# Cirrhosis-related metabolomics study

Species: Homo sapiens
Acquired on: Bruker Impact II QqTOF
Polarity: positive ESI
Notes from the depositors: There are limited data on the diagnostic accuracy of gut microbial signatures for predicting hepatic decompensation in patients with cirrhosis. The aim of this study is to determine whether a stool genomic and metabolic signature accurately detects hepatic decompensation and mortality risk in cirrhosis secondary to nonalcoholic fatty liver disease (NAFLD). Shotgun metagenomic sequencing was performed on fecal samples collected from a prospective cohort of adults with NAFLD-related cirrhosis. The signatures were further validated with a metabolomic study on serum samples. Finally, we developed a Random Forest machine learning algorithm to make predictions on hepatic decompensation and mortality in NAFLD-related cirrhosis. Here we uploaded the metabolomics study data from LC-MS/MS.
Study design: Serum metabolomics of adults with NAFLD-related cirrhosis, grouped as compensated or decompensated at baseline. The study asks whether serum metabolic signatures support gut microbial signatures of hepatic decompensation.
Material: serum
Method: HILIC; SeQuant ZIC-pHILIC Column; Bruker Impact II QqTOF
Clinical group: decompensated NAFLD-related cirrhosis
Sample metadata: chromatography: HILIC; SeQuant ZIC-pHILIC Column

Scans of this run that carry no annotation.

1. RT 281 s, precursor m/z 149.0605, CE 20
strong (>30%): 86.0606

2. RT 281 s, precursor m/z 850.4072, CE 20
strong (>30%): 575.5058 89.0602 133.0850 576.5081 103.0756 577.5200

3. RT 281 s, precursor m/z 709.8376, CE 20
strong (>30%): 89.0597 133.0862 103.0757
medium (5-30%): 101.0594 177.1130 147.1010 191.1255

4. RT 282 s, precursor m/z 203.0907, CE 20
strong (>30%): 121.0658

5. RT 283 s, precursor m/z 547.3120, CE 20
strong (>30%): 184.0732 104.1081 545.3463 544.3418
medium (5-30%): 414.3013 185.0766 412.2859 105.1104

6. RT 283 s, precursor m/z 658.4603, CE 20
strong (>30%): 89.0603 133.0860 147.1007 177.1131

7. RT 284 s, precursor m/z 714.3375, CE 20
strong (>30%): 89.0602 133.0860 103.0754 177.1118
medium (5-30%): 87.0811 147.1023 101.0598 191.1278 117.0913

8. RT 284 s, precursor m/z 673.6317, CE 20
strong (>30%): 184.0728 89.0605 133.0860
medium (5-30%): 103.0754 147.1031

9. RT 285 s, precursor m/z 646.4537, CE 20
strong (>30%): 89.0601 184.0735 103.0764

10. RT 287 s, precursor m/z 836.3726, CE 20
strong (>30%): 89.0610 133.0859 103.0758 147.1019 520.3387 87.0443 87.0807 177.1123

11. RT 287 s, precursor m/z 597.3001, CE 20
strong (>30%): 337.2745 339.2911 299.1393 341.3080

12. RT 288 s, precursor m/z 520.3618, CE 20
strong (>30%): 184.0734 104.1075
weak (<5%): 185.0766 502.3299 86.0968 105.1108

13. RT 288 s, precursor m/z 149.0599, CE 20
strong (>30%): 86.0606

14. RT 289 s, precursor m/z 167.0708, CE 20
strong (>30%): 124.0871

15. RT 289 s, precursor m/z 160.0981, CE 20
strong (>30%): 100.0764

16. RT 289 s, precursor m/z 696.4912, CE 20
strong (>30%): 89.0601 133.0862 103.0762 147.1018 191.1281 205.1431 87.0444 177.1127
medium (5-30%): 101.0607 184.0732

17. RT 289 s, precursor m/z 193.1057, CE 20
strong (>30%): 130.0657 95.0848

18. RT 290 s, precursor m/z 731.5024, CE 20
strong (>30%): 89.0603 133.0860 184.0738 103.0761 147.1022
medium (5-30%): 414.3046 191.1267 177.1125 235.1549

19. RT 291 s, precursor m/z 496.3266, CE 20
strong (>30%): 184.0733 104.1074
medium (5-30%): 185.0766 478.3307
weak (<5%): 105.1107 494.3256 86.0967

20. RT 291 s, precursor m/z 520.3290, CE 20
strong (>30%): 184.0734 104.1076
medium (5-30%): 185.0764
weak (<5%): 502.3314 105.1110 86.0969

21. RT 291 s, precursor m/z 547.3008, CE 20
strong (>30%): 184.0733 104.1079 414.3018 545.3464 544.3432
medium (5-30%): 415.3032 412.2879 432.3109 185.0784 510.2534 512.2709

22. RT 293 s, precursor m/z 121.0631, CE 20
strong (>30%): 80.0498

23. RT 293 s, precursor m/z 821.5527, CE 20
strong (>30%): 89.0602 133.0874 520.3400 147.1021 103.0762 191.1269 524.3719
medium (5-30%): 87.0813 177.1109 496.3395 87.0441

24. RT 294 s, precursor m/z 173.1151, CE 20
strong (>30%): 130.0654

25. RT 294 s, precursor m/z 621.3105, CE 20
strong (>30%): 361.2758 363.2879

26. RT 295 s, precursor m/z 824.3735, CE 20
strong (>30%): 89.0603 133.0864 103.0761 496.3411 191.1279 147.1031 177.1127 549.4897 101.0611 522.3529

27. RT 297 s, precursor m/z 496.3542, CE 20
strong (>30%): 184.0735 104.1075
medium (5-30%): 185.0768 478.3313
weak (<5%): 105.1108 86.0968 494.3256

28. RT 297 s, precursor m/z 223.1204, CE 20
strong (>30%): 186.0855 103.0400 85.0281 122.0685 150.0632

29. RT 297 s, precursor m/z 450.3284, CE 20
strong (>30%): 414.3016 415.3051
medium (5-30%): 339.2692 432.3127 321.2588 76.0394 433.3149 175.1492 416.3016 158.0812
weak (<5%): 340.2708

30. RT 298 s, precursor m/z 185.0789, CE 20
strong (>30%): 121.0653 93.0704 79.0545 85.0289 107.0503 149.0601 83.0497

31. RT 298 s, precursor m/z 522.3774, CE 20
strong (>30%): 184.0734 104.1076 520.3419
medium (5-30%): 185.0770
weak (<5%): 105.1111 86.0969 502.3298

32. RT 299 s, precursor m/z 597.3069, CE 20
strong (>30%): 299.1408 337.2740 339.2959 464.2846 341.3070

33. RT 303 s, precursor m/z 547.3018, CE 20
strong (>30%): 414.3022 184.0736
medium (5-30%): 432.3141 415.3076 104.1081 545.3446 544.3414 197.0814 449.3427 433.3165 547.3064 416.3086 512.2687 339.2700
weak (<5%): 335.1853 450.3297

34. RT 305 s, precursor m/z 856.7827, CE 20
strong (>30%): 89.0601 103.0755 133.0854 177.1127 577.5198 147.1018
medium (5-30%): 191.1283 496.3371 101.0966 578.5223 159.1388

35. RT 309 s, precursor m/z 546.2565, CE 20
strong (>30%): 414.3009 544.3404 184.0732 104.1074 197.0812
medium (5-30%): 415.3076 432.3121 335.1872 449.3376 433.3168 185.0777
weak (<5%): 353.1996

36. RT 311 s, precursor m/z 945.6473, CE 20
strong (>30%): 496.3420
medium (5-30%): 497.3459
weak (<5%): 494.3271 498.3487 89.0599 133.0862

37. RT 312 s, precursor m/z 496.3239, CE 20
strong (>30%): 184.0733 104.1075
medium (5-30%): 478.3318 185.0765 494.3264
weak (<5%): 86.0967 105.1110

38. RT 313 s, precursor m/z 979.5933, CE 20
strong (>30%): 450.3226 432.3116 899.6439 979.6028 414.3006
medium (5-30%): 433.3156 900.6425 451.3246 496.3410 520.3414 415.3004

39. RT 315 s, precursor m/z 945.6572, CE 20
strong (>30%): 496.3411
medium (5-30%): 497.3450 945.6562 498.3480
weak (<5%): 494.3245

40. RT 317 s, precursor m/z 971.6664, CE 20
strong (>30%): 520.3412 522.3555 524.3730 521.3447
medium (5-30%): 523.3585 525.3758 496.3399

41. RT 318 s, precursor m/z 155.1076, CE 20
strong (>30%): 153.0665 136.0398 95.0858 92.0497

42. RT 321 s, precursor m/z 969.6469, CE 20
strong (>30%): 520.3409 522.3563
medium (5-30%): 524.3735 521.3456 523.3599
weak (<5%): 525.3761 496.3456

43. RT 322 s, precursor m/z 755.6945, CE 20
strong (>30%): 184.0733
medium (5-30%): 89.0601 133.0861 147.1020 103.0761 191.1275 177.1123
weak (<5%): 101.0597 205.1444 87.0442 185.0770 87.0810 129.0926 161.1182 101.0976

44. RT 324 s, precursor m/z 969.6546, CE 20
strong (>30%): 520.3412 522.3546
medium (5-30%): 524.3713 521.3433 523.3592 525.3790
weak (<5%): 496.3419 518.3265 89.0596

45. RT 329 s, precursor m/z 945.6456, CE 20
strong (>30%): 496.3417
medium (5-30%): 497.3448 498.3470
weak (<5%): 133.0862 494.3272 89.0598

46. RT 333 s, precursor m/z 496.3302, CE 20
strong (>30%): 184.0734 104.1075
medium (5-30%): 185.0766
weak (<5%): 478.3299 86.0968

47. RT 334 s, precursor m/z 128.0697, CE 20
strong (>30%): 84.0444

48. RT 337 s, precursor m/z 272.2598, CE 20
strong (>30%): 272.2588 104.0718

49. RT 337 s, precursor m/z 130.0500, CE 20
strong (>30%): 84.0453

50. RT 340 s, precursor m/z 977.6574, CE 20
strong (>30%): 496.3406 497.3446
medium (5-30%): 977.6585 498.3479 975.6416 974.6324 524.3712
weak (<5%): 520.3408 522.3571

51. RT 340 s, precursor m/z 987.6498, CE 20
strong (>30%): 496.3404 520.3411 987.6366
medium (5-30%): 522.3558 524.3693 497.3438 521.3453 510.3571 599.4391 494.3254 512.3340 985.6483 525.3773 523.3594 104.1084
weak (<5%): 184.0714 468.3069 600.4366

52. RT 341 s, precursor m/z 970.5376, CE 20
strong (>30%): 496.3415
medium (5-30%): 497.3447 520.3422 494.3270

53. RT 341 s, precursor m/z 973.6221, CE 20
strong (>30%): 496.3414 497.3447
medium (5-30%): 973.6267 520.3407 498.3477
weak (<5%): 494.3269 522.3562 524.3730

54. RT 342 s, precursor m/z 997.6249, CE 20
strong (>30%): 520.3412 496.3414 522.3560
medium (5-30%): 521.3432 524.3723 497.3428 994.6804 997.6224 523.3605 993.6799 525.3745
weak (<5%): 995.6877 498.3469 518.3222

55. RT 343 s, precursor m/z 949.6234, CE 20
strong (>30%): 496.3404 497.3443
medium (5-30%): 949.6271
weak (<5%): 498.3467 494.3271 478.2936 468.3083 469.3132 475.2057

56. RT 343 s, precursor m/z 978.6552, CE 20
strong (>30%): 496.3414 497.3431
medium (5-30%): 498.3481 524.3707 978.6563 522.3560 975.6353 520.3385 976.6454
weak (<5%): 499.3487 525.3713 502.2955

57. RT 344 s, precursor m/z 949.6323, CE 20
strong (>30%): 496.3415
medium (5-30%): 497.3460 949.6299 498.3492 494.3232
weak (<5%): 478.2977 468.3078 520.3405

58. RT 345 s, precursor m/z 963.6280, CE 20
strong (>30%): 496.3421
medium (5-30%): 497.3456 961.6475 498.3487 468.3118
weak (<5%): 482.3250 520.3396 483.3290 512.3363 524.3701 522.3572

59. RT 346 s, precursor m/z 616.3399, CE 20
strong (>30%): 616.3467 337.2740 313.2743 598.3334 454.2946

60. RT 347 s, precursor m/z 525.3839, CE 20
strong (>30%): 184.0733 104.1075
medium (5-30%): 523.3600 522.3561 185.0766 105.1108 506.3620
weak (<5%): 86.0968
